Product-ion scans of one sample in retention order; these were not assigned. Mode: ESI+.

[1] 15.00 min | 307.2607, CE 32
mz,intensity
80.948,71
84.960,46
202.873,73
203.872,50
204.874,31
218.864,49
220.881,100
221.879,40
222.883,69
242.907,41
260.837,39
278.850,72

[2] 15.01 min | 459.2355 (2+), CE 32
mz,intensity
80.949,17
89.061,15
106.557,13
371.183,100
644.992,13

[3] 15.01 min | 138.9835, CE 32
mz,intensity
65.867,100
83.002,95

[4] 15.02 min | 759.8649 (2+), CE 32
mz,intensity
291.803,7
405.874,11
435.921,9
439.916,28
453.929,11
584.895,7
596.896,17
597.898,8
598.891,100
599.892,30
600.896,7
612.888,6
757.866,21
920.834,9

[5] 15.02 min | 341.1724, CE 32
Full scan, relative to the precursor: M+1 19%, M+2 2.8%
mz,intensity
309.207,1
341.172,100

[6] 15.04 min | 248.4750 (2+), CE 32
mz,intensity
80.948,40
99.080,61
156.891,23
159.065,45
170.958,44
184.886,40
188.969,56
189.021,24
202.896,98
202.985,60
206.979,27
220.905,100
220.995,31
227.453,40

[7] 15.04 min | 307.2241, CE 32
mz,intensity
80.948,56
84.960,26
114.948,23
202.874,58
203.871,29
204.871,44
206.891,28
218.869,34
220.883,100
221.882,21
222.883,55
242.905,26
260.838,30
278.852,45

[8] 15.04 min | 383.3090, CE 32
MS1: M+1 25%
mz,intensity
56.965,4
69.045,15
80.948,8
152.940,3
209.045,3
280.276,3
320.832,3
320.910,3
351.166,3
365.179,44
369.180,4
383.310,100

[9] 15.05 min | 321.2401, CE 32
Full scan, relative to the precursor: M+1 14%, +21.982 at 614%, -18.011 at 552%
mz,intensity
80.948,47
188.875,45
204.873,61
206.890,51
218.876,40
220.869,46
221.885,39
222.883,98
279.021,35
289.181,50
303.227,66
306.940,100

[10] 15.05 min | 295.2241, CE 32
mz,intensity
84.960,42
190.872,50
208.881,86
226.895,32
236.880,95
248.906,37
250.892,94
254.888,55
263.131,63
266.824,100
268.903,64
277.218,38
281.140,91
281.912,49

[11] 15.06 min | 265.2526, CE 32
mz,intensity
69.070,83
81.069,68
83.086,71
95.086,95
97.101,57
109.101,68
111.117,38
121.101,84
135.117,78
149.133,42
206.868,39
227.952,50
236.957,44
247.243,100

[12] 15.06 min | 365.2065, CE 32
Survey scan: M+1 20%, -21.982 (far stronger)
mz,intensity
79.092,6
80.948,16
200.858,9
202.873,30
218.868,57
220.883,21
318.919,17
333.176,9
336.933,100
343.996,6
347.191,8

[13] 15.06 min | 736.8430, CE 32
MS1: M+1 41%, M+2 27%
mz,intensity
59.338,39
80.948,65
302.794,100
439.921,88

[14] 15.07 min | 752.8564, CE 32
mz,intensity
80.948,49
90.032,31
250.205,32
439.913,100

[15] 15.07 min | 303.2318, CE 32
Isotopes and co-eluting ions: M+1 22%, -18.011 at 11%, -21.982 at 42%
mz,intensity
105.070,11
119.086,10
131.086,11
145.102,11
157.101,9
159.118,8
175.151,6
201.126,7
218.890,14
256.844,9
267.212,7
274.856,14
285.225,10
303.235,100

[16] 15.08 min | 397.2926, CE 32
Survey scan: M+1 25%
mz,intensity
80.948,2
221.051,1
239.039,3
257.049,8
275.059,3
313.114,4
331.120,3
341.107,3
351.174,1
359.107,1
367.189,1
369.170,4
387.182,3
397.292,100

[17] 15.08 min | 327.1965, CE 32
mz,intensity
80.948,17
82.945,7
89.059,6
98.984,100
109.026,35
159.009,10
174.992,26
204.869,4
247.211,4
250.999,5
298.953,4
302.809,4
313.210,6

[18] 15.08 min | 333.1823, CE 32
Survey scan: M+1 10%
mz,intensity
80.948,3
91.054,4
98.087,2
110.115,2
202.873,3
218.868,12
220.884,4
270.282,2
287.127,2
293.190,3
301.146,4
305.141,5
333.180,100

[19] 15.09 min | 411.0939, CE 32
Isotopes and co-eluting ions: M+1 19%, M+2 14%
mz,intensity
80.948,7
337.198,6
355.214,5
411.094,100

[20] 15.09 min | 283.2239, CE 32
mz,intensity
57.070,6
69.070,8
71.086,6
80.948,5
81.070,11
83.085,8
84.960,7
95.085,11
97.102,6
109.102,8
135.117,6
247.242,6
265.254,8
283.225,100

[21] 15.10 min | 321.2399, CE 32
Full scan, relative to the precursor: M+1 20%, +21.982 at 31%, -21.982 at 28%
mz,intensity
80.948,1
91.035,1
204.873,3
206.889,2
207.056,1
220.872,2
222.884,3
277.097,1
289.181,3
303.230,5
306.945,3
321.244,100

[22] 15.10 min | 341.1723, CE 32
mz,intensity
57.070,69
80.948,100

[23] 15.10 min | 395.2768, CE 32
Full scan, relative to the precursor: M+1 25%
mz,intensity
395.035,1
395.277,100
395.465,1

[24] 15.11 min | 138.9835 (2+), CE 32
mz,intensity
68.997,95
74.763,89
111.282,95
216.144,100

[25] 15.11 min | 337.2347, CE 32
mz,intensity
189.007,18
190.873,12
201.863,12
202.874,41
208.883,16
218.868,69
219.871,14
220.883,52
242.906,14
290.963,36
308.898,14
308.985,33
319.195,29
337.234,100

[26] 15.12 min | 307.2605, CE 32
mz,intensity
54.938,22
67.935,22
80.948,58
95.086,21
202.872,43
203.874,21
204.876,33
218.871,59
219.868,19
220.878,100
222.884,62
243.840,23
261.136,25
278.852,56

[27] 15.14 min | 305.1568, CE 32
mz,intensity
51.940,8
67.935,10
201.865,14
202.873,33
203.878,10
216.889,6
218.868,45
219.874,15
220.884,50
221.886,5
234.899,7
242.906,6
290.963,13
305.160,100

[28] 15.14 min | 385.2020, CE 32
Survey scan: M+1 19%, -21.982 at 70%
mz,intensity
80.948,75
100.112,100
131.000,22
144.993,29
170.996,20
189.005,32
213.043,17
215.844,23
266.984,29
302.801,28
311.297,93
313.180,73
353.170,36
371.173,97

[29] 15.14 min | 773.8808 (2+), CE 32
mz,intensity
405.877,16
439.914,53
453.922,12
584.908,24
594.892,14
596.898,23
598.892,100
599.892,34
612.898,20
757.864,43
758.861,16
771.855,13
916.832,34
917.838,17

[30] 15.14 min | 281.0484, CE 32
mz,intensity
69.070,55
80.947,85
81.070,95
84.960,72
85.028,62
95.086,100
97.101,62
107.086,59
109.101,66
165.090,97
180.887,89
208.883,93
237.003,53
238.897,57

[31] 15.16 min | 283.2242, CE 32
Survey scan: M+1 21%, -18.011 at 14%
mz,intensity
57.070,1
69.070,1
81.069,1
83.085,1
84.959,1
95.085,2
97.100,1
107.084,1
109.101,1
123.117,1
135.117,1
247.239,1
265.252,1
283.222,100

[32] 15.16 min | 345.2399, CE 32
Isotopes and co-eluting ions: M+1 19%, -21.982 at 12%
mz,intensity
134.083,2
202.874,3
218.870,2
220.881,2
260.932,2
278.945,6
284.934,2
290.964,2
296.953,12
302.944,2
308.971,1
314.966,6
327.229,36
345.241,100

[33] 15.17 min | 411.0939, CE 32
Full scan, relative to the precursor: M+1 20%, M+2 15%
mz,intensity
80.948,10
215.224,4
411.093,100

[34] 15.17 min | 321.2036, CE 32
mz,intensity
131.000,24
145.015,24
158.995,29
173.011,41
174.991,60
177.005,34
189.006,36
205.159,25
222.882,43
275.115,100
289.181,24
293.127,95
303.232,93
306.940,47

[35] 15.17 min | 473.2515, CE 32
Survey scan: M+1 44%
mz,intensity
76.040,7
80.948,12
163.001,13
199.022,66
217.033,18
257.128,7
302.810,10
473.245,100

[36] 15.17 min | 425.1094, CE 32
mz,intensity
69.924,3
80.948,6
207.062,7
207.910,3
281.139,25
309.131,7
327.142,5
365.194,100
367.223,7
425.108,43

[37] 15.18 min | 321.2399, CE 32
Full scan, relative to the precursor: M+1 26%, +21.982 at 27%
mz,intensity
80.948,46
139.113,36
189.008,33
204.872,42
205.161,69
216.875,33
220.873,36
222.882,73
233.073,32
275.116,74
289.181,34
293.128,64
303.230,100
306.940,67

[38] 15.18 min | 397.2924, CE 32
mz,intensity
62.924,1
80.948,2
91.055,2
111.895,1
302.768,1
302.834,1
382.896,1
397.294,100

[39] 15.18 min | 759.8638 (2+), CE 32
mz,intensity
291.806,6
405.871,10
435.920,10
439.916,24
453.928,10
538.867,5
584.898,8
596.896,17
597.901,8
598.891,100
599.892,31
600.889,6
757.865,19
920.836,10

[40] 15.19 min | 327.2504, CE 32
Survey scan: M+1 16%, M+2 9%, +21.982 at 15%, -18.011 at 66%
mz,intensity
80.948,4
82.945,1
89.060,1
98.984,27
174.993,8
251.000,1
298.951,1
313.209,1
327.252,100

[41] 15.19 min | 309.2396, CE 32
mz,intensity
72.937,51
80.947,39
111.041,19
190.872,52
191.878,20
206.866,29
207.875,24
208.885,100
221.152,21
224.879,19
236.878,25
262.892,34
294.956,33
302.779,17

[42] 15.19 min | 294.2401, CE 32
mz,intensity
80.948,5
190.874,4
208.886,8
218.866,4
221.887,6
226.897,4
236.880,11
248.902,6
250.897,9
265.830,5
266.824,15
268.906,7
280.837,4
294.243,100

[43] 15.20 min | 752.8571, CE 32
mz,intensity
58.007,37
80.948,39
294.801,45
304.837,39
439.914,100
598.884,51

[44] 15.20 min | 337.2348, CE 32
mz,intensity
67.935,18
201.865,14
202.873,78
203.878,19
208.886,18
218.868,100
219.873,18
220.885,81
234.900,17
242.905,19
258.865,14
290.963,59
308.902,19
308.975,56

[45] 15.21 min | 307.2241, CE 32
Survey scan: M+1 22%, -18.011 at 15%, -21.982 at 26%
mz,intensity
80.948,5
84.960,2
202.873,6
203.875,3
218.869,2
220.884,8
221.882,5
222.884,5
242.907,3
260.838,4
264.262,2
275.095,2
278.850,4
307.220,100

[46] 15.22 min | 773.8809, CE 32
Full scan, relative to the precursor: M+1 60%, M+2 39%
mz,intensity
59.049,63
80.948,30
280.813,31
291.811,46
302.799,33
303.802,38
308.805,33
321.797,28
435.907,37
439.916,76
440.915,30
441.916,29
598.895,100

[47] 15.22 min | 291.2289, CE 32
mz,intensity
72.938,16
84.939,14
176.083,18
203.883,20
208.884,17
218.868,83
219.876,32
220.883,46
249.182,47
259.115,24
262.829,16
263.827,15
276.947,20
291.227,100

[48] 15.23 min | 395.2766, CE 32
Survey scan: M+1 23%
mz,intensity
61.039,69
80.948,100
156.021,73
349.220,76

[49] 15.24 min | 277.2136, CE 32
mz,intensity
57.070,13
72.937,26
80.948,11
84.959,20
179.106,13
190.874,17
191.880,14
206.868,16
208.883,47
224.876,11
230.919,14
235.169,100
248.929,15
277.217,76

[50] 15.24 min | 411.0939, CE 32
mz,intensity
80.949,9
267.774,4
411.093,100

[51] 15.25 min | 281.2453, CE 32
mz,intensity
57.070,9
80.948,10
81.070,6
83.085,5
84.960,6
95.085,10
99.044,6
102.948,6
165.091,12
180.889,11
208.885,11
226.892,9
250.178,9
281.245,100

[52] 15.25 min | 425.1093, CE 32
mz,intensity
80.948,9
281.136,20
302.781,7
309.132,5
365.193,100
425.105,82

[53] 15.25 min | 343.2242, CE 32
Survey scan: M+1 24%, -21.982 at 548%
mz,intensity
51.062,7
80.949,7
84.960,7
96.949,6
151.821,7
153.867,6
240.233,12
276.955,9
294.963,9
324.358,9
325.369,14
343.220,100

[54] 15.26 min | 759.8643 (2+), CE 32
mz,intensity
291.806,6
405.875,10
435.919,10
439.915,22
453.931,10
538.871,6
584.904,7
596.896,16
597.899,8
598.891,100
599.892,30
600.890,7
757.865,18
920.840,10

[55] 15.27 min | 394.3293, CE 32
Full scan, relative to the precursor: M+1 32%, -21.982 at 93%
mz,intensity
80.948,6
394.330,100

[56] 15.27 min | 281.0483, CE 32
mz,intensity
57.070,47
80.948,76
81.070,55
82.945,46
83.085,43
95.086,64
123.117,45
165.092,85
208.884,100
226.894,63
238.895,47
245.225,51
267.002,37
281.047,56

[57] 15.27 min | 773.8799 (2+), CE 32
mz,intensity
405.875,13
435.921,13
439.915,48
584.909,22
596.898,20
598.892,100
599.895,31
612.898,17
743.877,13
757.868,41
758.880,18
771.860,13
916.840,27
917.849,21

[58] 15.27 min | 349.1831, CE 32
mz,intensity
74.005,2
80.947,4
118.129,2
139.015,2
200.876,3
216.872,3
272.983,9
277.142,2
302.785,3
302.945,3
320.952,3
349.180,100

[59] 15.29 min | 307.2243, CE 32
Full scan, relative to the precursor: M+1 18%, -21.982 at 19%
mz,intensity
80.947,5
84.959,2
202.871,4
203.871,2
204.870,3
206.887,3
218.864,6
220.882,8
221.878,3
222.882,5
234.899,2
265.172,3
278.845,5
307.220,100

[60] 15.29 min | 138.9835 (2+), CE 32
mz,intensity
52.224,93
73.598,86
208.493,100

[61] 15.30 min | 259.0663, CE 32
mz,intensity
80.948,13
84.960,32
136.931,49
154.942,43
172.954,17
185.031,29
192.959,17
197.032,16
210.967,28
212.947,43
215.040,87
218.870,20
230.956,23
245.050,100

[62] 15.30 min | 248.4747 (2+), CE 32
mz,intensity
80.948,37
99.080,59
159.066,37
170.959,33
174.903,25
188.969,46
189.022,26
202.896,83
202.985,47
206.978,30
220.906,100
220.993,24
227.453,47
236.457,29

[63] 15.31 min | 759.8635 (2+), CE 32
mz,intensity
291.806,6
405.874,11
435.921,11
439.916,26
440.915,6
453.929,11
584.896,7
596.897,7
598.891,100
599.891,35
600.894,11
757.868,17
920.836,11
921.840,6

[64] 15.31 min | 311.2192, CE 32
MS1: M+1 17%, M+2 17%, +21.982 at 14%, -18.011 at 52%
mz,intensity
57.070,2
73.047,2
80.948,3
81.071,1
86.096,2
91.057,1
95.085,1
184.073,3
225.044,3
236.876,1
240.102,2
279.233,1
284.886,1
311.220,100

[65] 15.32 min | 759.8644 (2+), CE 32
mz,intensity
405.874,11
435.921,10
439.916,23
440.916,6
453.929,11
538.872,6
584.905,6
596.895,17
597.901,9
598.891,100
599.892,30
600.890,6
757.868,17
920.841,10

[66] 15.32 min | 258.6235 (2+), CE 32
mz,intensity
84.960,17
136.932,28
154.943,24
185.030,17
210.967,18
212.944,31
215.040,70
218.869,16
230.956,18
245.051,100
319.194,43
455.189,47
473.200,73
474.197,15

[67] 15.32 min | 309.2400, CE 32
mz,intensity
72.937,45
80.948,28
84.938,15
190.873,40
191.877,17
206.868,26
208.883,100
209.885,16
221.153,23
224.878,19
236.881,16
262.893,43
277.213,20
294.955,31

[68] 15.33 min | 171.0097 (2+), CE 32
mz,intensity
72.044,13
74.931,21
78.931,13
89.071,27
92.946,12
95.933,27
106.957,16
108.941,84
110.957,100
124.937,10
124.971,10
138.952,11
156.963,18
157.018,83

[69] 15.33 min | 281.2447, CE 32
mz,intensity
67.054,6
80.948,6
81.070,8
91.054,8
95.085,11
109.101,8
165.091,8
180.887,8
208.884,7
215.936,7
217.953,7
238.897,5
250.181,6
281.246,100

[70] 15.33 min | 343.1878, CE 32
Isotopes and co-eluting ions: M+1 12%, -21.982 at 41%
mz,intensity
56.965,65
84.959,63
110.975,38
240.233,100
294.957,64

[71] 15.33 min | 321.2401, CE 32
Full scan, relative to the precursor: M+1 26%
mz,intensity
53.994,37
80.948,63
188.877,67
204.875,85
206.889,72
220.874,65
221.879,75
222.886,93
277.094,61
289.180,85
306.944,100

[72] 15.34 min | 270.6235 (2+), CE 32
mz,intensity
136.931,25
154.942,10
183.914,5
192.959,14
210.935,12
210.970,10
213.957,5
255.973,5
343.194,56
344.197,8
423.155,4
479.187,100
480.191,23
497.204,13

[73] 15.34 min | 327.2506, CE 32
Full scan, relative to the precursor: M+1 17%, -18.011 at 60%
mz,intensity
80.948,1
82.945,1
98.984,9
174.992,2
327.251,100

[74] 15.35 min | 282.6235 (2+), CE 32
mz,intensity
69.070,6
81.070,7
95.086,7
135.117,6
136.932,20
154.942,12
192.956,5
210.968,11
250.178,34
367.195,57
368.196,9
503.187,100
504.193,23
521.192,7

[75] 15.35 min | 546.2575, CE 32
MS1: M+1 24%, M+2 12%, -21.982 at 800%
mz,intensity
80.948,4
124.938,44
142.948,12
167.980,62
184.072,3
185.991,24
198.974,3
203.956,3
221.965,4
247.979,3
459.242,3
485.203,27
503.212,10
546.257,100

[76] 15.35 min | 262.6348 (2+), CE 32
mz,intensity
67.055,36
72.938,68
84.960,78
173.081,74
174.901,41
190.874,48
206.667,34
208.885,100
216.927,55
230.940,77
234.947,57
245.226,35
248.903,76
249.031,42

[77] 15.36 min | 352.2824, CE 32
mz,intensity
80.948,36
202.873,24
203.874,65
218.868,25
219.868,69
220.886,36
221.885,57
281.172,29
302.802,37
305.944,52
323.955,100

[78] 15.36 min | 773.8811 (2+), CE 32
mz,intensity
437.915,11
439.916,46
453.927,11
584.913,22
596.901,23
598.891,100
599.890,28
612.891,22
743.878,12
757.867,42
758.876,19
771.860,11
916.836,31
917.841,17

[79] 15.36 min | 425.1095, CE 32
mz,intensity
80.948,9
191.201,4
281.134,21
342.277,5
365.194,62
425.104,100

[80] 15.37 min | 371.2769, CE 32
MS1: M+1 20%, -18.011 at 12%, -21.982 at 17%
mz,intensity
73.047,2
80.948,1
91.057,1
133.034,1
161.030,12
202.875,1
218.868,1
220.884,1
285.009,2
304.943,2
310.935,1
322.952,2
355.072,2
371.278,100

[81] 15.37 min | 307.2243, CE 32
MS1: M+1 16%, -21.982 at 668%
mz,intensity
67.935,2
80.947,4
98.101,1
202.873,3
203.872,2
204.871,3
218.868,3
220.881,8
221.880,2
222.881,4
260.834,1
278.850,3
292.953,1
307.221,100

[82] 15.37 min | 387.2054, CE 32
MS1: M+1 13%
mz,intensity
80.948,2
112.991,4
131.001,4
167.045,3
267.163,32
285.118,2
285.173,100
299.191,6
303.184,21
311.189,2
317.206,1
341.199,18
355.183,3
373.192,4

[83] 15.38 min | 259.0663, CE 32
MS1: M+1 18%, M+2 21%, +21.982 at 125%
mz,intensity
80.948,20
82.945,13
84.960,25
167.019,10
168.925,9
185.031,29
194.937,9
197.030,14
212.945,40
215.040,100
218.869,16
227.053,11
230.956,18
245.051,99

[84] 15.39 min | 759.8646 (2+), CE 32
mz,intensity
291.805,7
405.876,11
435.921,10
437.922,6
439.917,26
453.928,10
584.905,7
596.898,18
597.899,9
598.891,100
599.893,29
600.894,7
757.868,20
920.837,9

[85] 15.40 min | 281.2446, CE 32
mz,intensity
57.070,6
80.948,8
81.070,7
83.086,7
84.960,5
95.085,7
109.101,7
165.092,8
180.889,10
208.884,8
226.891,6
238.895,5
250.178,7
281.246,100

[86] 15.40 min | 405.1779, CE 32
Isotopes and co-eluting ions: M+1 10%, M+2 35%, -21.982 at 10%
mz,intensity
80.948,17
134.959,16
150.990,27
166.985,21
194.980,100
207.088,9
285.242,15
359.170,26

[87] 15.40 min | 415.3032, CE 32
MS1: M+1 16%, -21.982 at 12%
mz,intensity
80.948,1
89.060,1
123.024,2
415.304,100

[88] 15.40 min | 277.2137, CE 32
mz,intensity
72.937,25
80.948,12
84.960,15
179.107,16
190.873,15
191.880,10
206.868,11
207.875,10
208.883,51
230.918,18
235.169,100
236.878,10
248.929,14
277.217,58

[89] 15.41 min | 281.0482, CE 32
mz,intensity
57.070,91
69.070,59
80.948,62
81.070,100
83.086,49
95.086,88
97.101,51
109.102,50
165.090,76
180.890,70
208.884,70
222.897,51
226.890,60
238.896,59

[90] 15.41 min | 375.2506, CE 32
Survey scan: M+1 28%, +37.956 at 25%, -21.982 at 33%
mz,intensity
80.948,1
249.110,1
343.215,1
361.229,1
375.251,100

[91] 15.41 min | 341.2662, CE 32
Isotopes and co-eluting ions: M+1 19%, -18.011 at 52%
mz,intensity
80.948,5
202.797,3
204.874,3
309.171,8
324.948,2
327.183,5
341.267,100

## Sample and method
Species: Homo sapiens
Mass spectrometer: Thermo Q Exactive HF-X Orbitrap
Run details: clinical group: low semen quality; birth outcome: Live birth; material: seminal plasma; seminal quality: LSQ; chromatography: Reversed phase; Acquity UPLC HSS T3 C18 (100 x 2.1mm, 1.8um)
Title: Sperm Environmental Epigenetics and Development Study (SEEDS)
Accession: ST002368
